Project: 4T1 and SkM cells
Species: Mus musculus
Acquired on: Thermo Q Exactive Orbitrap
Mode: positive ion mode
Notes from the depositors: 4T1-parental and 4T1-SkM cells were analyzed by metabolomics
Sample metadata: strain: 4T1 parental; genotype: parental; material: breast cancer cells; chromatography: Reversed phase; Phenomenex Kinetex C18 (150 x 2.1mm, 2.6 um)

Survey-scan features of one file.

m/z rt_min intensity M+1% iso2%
95.031 4.81 2.3e4 - -
111.080 4.81 2.1e4 - -
223.963 4.82 2.2e4 - -
97.065 4.82 2.0e4 - -
130.123 4.83 1.9e4 - -
100.030 4.84 3.1e4 - -
158.012 4.84 2.5e4 - -
150.027 4.84 2.4e4 - -
83.038 4.84 2.1e4 - -
223.169 4.84 1.9e4 - -
103.520 4.84 1.9e4 - -
183.985 4.84 5.6e4 - -
172.133 4.85 2.1e4 - -
174.112 4.85 1.9e4 - -
284.266 4.85 1.8e4 - -
178.086 4.85 1.7e4 - -
107.517 4.86 2.0e4 - -
112.519 4.86 2.8e4 - -
113.096 4.86 1.9e4 - -
177.007 4.86 1.9e4 - -
110.522 4.87 3.9e5 - -
141.055 4.87 1.8e4 - -
141.978 4.87 4.7e4 - -
152.947 4.87 2.3e4 - -
107.031 4.87 2.3e4 - -
153.033 4.87 2.2e4 - -
172.996 4.87 2.2e4 - -
220.934 4.87 2.1e4 - -
90.008 4.88 2.6e4 - -
120.081 4.88 1.8e4 - -
104.008 4.88 1.6e4 - -
127.087 4.89 2.1e4 - -
104.107 4.89 3.0e4 - -
130.509 4.89 2.0e4 - -
93.015 4.90 2.5e4 - -
106.023 4.90 1.9e4 - -
96.526 4.90 1.9e4 - -
110.522 4.92 3.8e5 - -
117.102 4.92 2.3e4 - -
112.519 4.92 3.4e4 - -
223.169 4.92 2.1e4 - -
175.036 4.92 2.0e4 - -
115.087 4.92 1.8e4 - -
198.978 4.92 1.7e4 - -
113.035 4.93 2.9e4 - -
97.065 4.94 2.3e4 - -
123.046 4.94 2.7e4 - -
163.075 4.94 2.0e4 - -
86.026 4.94 1.9e4 - -
143.975 4.95 1.7e4 - -
174.991 4.96 2.2e4 - -
113.007 4.97 2.3e4 - -
179.493 4.97 1.6e4 - -
113.036 4.97 3.4e4 - -
174.112 4.97 2.1e4 - -
269.247 4.97 2.0e4 - -
123.049 4.98 2.0e5 - -
186.118 4.98 1.9e4 - -
